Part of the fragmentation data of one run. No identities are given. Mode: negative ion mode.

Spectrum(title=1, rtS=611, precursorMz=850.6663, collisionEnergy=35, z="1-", MZ=[90.0980, 117.9151, 155.8041, 213.0358, 263.1077, 283.2719, 366.1649, 402.1515, 505.0338, 714.5765, 814.6891, 850.6652], intensity=[40, 59, 74, 74, 73, 94, 98, 103, 84, 105, 553, 1000])

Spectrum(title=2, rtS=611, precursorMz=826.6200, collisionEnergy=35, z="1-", MZ=[99.8602, 100.9327, 101.9065, 113.1242, 115.9199, 122.0522, 123.0164, 140.0866, 158.9743, 387.2083, 530.8770, 541.0536, 780.5370], intensity=[161, 689, 147, 170, 676, 176, 207, 225, 1000, 301, 274, 322, 349])

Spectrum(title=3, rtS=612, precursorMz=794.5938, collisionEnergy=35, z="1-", MZ=[86.0347, 100.9329, 115.9199, 144.0120, 152.8110, 158.9744, 248.7388, 273.1400, 373.2494], intensity=[20, 624, 577, 34, 35, 1000, 47, 44, 41])

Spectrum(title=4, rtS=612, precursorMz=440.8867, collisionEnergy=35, MZ=[93.8978, 97.9915, 106.0949, 113.8674, 122.9585, 146.9602, 174.9550, 262.0414, 284.8542, 304.9122, 340.0026, 351.2166, 400.0789], intensity=[55, 57, 48, 54, 75, 301, 990, 51, 64, 1000, 52, 49, 52])

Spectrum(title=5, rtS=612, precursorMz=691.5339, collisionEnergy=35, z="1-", MZ=[90.9766, 137.0566, 173.1364, 191.1965, 231.2294, 264.8711, 325.0343, 328.1814, 374.0073, 610.5100, 616.6000, 628.5208, 646.5311, 646.6126], intensity=[37, 30, 28, 31, 30, 32, 38, 33, 37, 65, 39, 934, 1000, 74])

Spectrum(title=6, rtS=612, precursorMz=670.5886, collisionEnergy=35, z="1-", MZ=[125.1185, 156.0871, 298.6856, 378.7015, 412.5074, 444.3709, 614.8155, 670.5881], intensity=[81, 85, 84, 82, 96, 84, 92, 1000])

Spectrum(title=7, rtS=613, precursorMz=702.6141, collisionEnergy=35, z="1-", MZ=[122.9480, 144.0759, 149.9779, 165.8772, 167.1659, 273.8830, 385.7462, 461.1546, 587.4689, 666.6382, 702.6160], intensity=[134, 110, 124, 126, 108, 122, 137, 138, 128, 147, 1000])

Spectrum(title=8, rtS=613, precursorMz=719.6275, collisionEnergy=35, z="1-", MZ=[96.9530, 188.1940, 358.3579, 419.4135, 558.2305, 627.5229, 629.5283, 634.6129, 645.5274, 655.5540, 673.3644, 673.5649], intensity=[124, 118, 115, 131, 119, 640, 132, 162, 132, 312, 133, 1000])

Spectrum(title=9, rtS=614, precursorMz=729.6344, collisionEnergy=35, MZ=[104.8479, 158.8064, 218.8630, 483.5141, 611.3690], intensity=[782, 873, 936, 1000, 962])

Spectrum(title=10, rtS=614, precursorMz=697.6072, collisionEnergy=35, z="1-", MZ=[95.0680, 102.0441, 236.1033, 547.4843, 581.3695], intensity=[845, 878, 1000, 930, 900])

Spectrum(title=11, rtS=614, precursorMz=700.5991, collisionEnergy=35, MZ=[198.0885, 201.1866, 278.9149, 480.4718, 522.3477, 664.6242, 700.6010], intensity=[607, 631, 615, 606, 848, 805, 1000])

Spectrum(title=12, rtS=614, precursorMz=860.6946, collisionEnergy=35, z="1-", MZ=[104.9750, 164.1906, 182.0250, 196.8933, 254.2475, 277.1711, 296.2580, 505.0138, 796.5589, 796.6731, 814.6890], intensity=[39, 52, 51, 50, 79, 66, 134, 57, 95, 72, 1000])

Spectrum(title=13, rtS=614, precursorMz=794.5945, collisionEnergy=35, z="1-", MZ=[89.9525, 100.9329, 115.9200, 122.9432, 123.0285, 158.9745, 212.8821, 250.8856, 501.5580, 560.7609, 566.5939, 658.5569, 695.3234, 703.2443], intensity=[86, 899, 618, 115, 139, 1000, 160, 159, 181, 150, 202, 179, 180, 205])

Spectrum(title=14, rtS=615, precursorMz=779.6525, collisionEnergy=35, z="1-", MZ=[106.1131, 118.0502, 133.9099, 236.9266, 298.7188, 328.9169, 402.3201, 403.3235, 602.9653, 658.6319, 733.5851, 741.6773, 743.6818, 779.6516], intensity=[46, 50, 40, 45, 44, 51, 147, 134, 58, 56, 50, 1000, 156, 179])

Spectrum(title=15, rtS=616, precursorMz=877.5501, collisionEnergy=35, MZ=[100.9329, 115.9200, 158.9744, 609.5075, 627.5170, 699.5570, 741.6040, 759.6151, 831.6535], intensity=[75, 25, 59, 57, 70, 1000, 716, 21, 768])

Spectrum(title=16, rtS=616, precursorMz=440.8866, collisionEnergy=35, MZ=[67.0077, 89.8729, 122.8983, 146.9603, 174.9550, 198.2416, 216.1212, 300.2305, 304.9126, 314.2057], intensity=[52, 47, 61, 318, 1000, 49, 57, 52, 864, 65])

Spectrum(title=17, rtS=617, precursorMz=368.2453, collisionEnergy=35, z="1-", MZ=[70.9447, 102.9193, 199.0448, 210.7641, 216.1350, 216.8100, 224.0756, 248.1563, 268.0645, 276.0981, 296.0965, 319.6995, 324.0916], intensity=[228, 240, 430, 248, 241, 294, 545, 249, 335, 293, 711, 277, 1000])

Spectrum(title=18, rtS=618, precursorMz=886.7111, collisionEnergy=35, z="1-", MZ=[116.8499, 122.8785, 123.9671, 128.9637, 132.9153, 195.8604, 268.1255, 282.0052, 295.2397, 329.8089, 343.8143, 827.6957, 841.7141], intensity=[300, 390, 355, 330, 443, 392, 513, 527, 499, 526, 485, 1000, 860])

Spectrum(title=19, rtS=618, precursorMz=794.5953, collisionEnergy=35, MZ=[89.1188, 100.9330, 105.9963, 121.1218, 127.1004, 130.0100, 158.9749, 159.0111, 205.0082, 382.3091, 383.3127, 431.0439, 506.8228, 630.7963], intensity=[238, 353, 352, 452, 389, 390, 553, 666, 477, 576, 1000, 583, 530, 560])

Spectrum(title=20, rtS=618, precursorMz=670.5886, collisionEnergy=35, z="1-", MZ=[83.0576, 123.0153, 228.1313, 301.2581, 407.2861, 624.5876, 624.7842], intensity=[769, 961, 729, 791, 713, 1000, 826])

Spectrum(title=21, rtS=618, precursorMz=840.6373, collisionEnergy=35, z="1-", MZ=[116.0493, 198.9786, 221.9007, 338.2829, 404.2607, 444.9747, 455.3405, 486.1470, 639.5724, 695.6135, 700.8999, 766.8649, 776.5465, 794.5570], intensity=[32, 25, 26, 67, 30, 32, 1000, 28, 34, 29, 31, 33, 227, 520])

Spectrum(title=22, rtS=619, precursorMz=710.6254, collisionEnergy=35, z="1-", MZ=[224.8445, 267.2332, 382.1154, 405.2890, 408.3832, 469.8069, 674.2789], intensity=[702, 1000, 662, 701, 784, 839, 788])

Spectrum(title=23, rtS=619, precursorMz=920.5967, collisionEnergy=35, MZ=[100.9328, 122.9671, 151.8511, 158.9742, 227.7873, 280.7554, 301.2912, 315.0880, 461.8061, 471.6926, 741.6060, 742.6067, 794.5561, 874.7022], intensity=[72, 24, 30, 90, 28, 30, 32, 36, 37, 33, 191, 1000, 123, 575])

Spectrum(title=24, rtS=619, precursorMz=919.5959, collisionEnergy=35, MZ=[100.9327, 115.9200, 158.9742, 290.1571, 741.6033, 873.6993], intensity=[83, 21, 57, 23, 1000, 327])

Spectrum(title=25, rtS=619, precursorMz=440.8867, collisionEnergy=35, MZ=[85.8983, 98.8952, 146.9603, 174.9027, 174.9550, 288.9339, 304.9124, 322.6513, 430.7477], intensity=[48, 42, 303, 42, 1000, 63, 760, 43, 55])

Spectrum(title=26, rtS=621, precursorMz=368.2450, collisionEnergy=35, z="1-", MZ=[82.0405, 127.9424, 131.0972, 216.1450, 224.0759, 251.9987, 289.3569, 296.0972, 323.9093, 324.0918], intensity=[318, 320, 355, 311, 649, 385, 309, 949, 285, 1000])

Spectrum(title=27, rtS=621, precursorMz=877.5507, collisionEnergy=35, MZ=[100.9329, 115.9199, 158.9743, 609.5088, 627.5154, 699.5575, 741.5253, 741.6043, 831.6536], intensity=[64, 32, 50, 49, 37, 1000, 24, 795, 680])

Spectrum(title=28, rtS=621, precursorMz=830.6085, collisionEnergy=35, MZ=[105.9208, 121.1115, 122.9616, 129.0709, 149.1632, 283.9599, 287.9461, 320.2880, 735.5604, 794.5588], intensity=[353, 462, 709, 492, 608, 590, 612, 813, 731, 1000])

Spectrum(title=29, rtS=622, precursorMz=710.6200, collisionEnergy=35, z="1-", MZ=[83.3691, 112.9853, 120.2142, 173.3994, 173.4090, 649.3130, 710.6184], intensity=[113, 121, 96, 337, 1000, 113, 170])

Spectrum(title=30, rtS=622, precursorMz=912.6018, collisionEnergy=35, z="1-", MZ=[132.9429, 134.8394, 176.8697, 289.0868, 356.6824, 745.5122, 759.5195, 772.5833, 776.5467, 866.5967], intensity=[27, 26, 33, 33, 40, 55, 72, 39, 240, 1000])

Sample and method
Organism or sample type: Homo sapiens
Acquired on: Obitrap ID-X Tribrid
Clinical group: deceased body donor
Method: HILIC, negative ESI, metabolomics
Decomposition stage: Skeletonised
Time: 834 days post-mortem
Material: tibial bone
Title: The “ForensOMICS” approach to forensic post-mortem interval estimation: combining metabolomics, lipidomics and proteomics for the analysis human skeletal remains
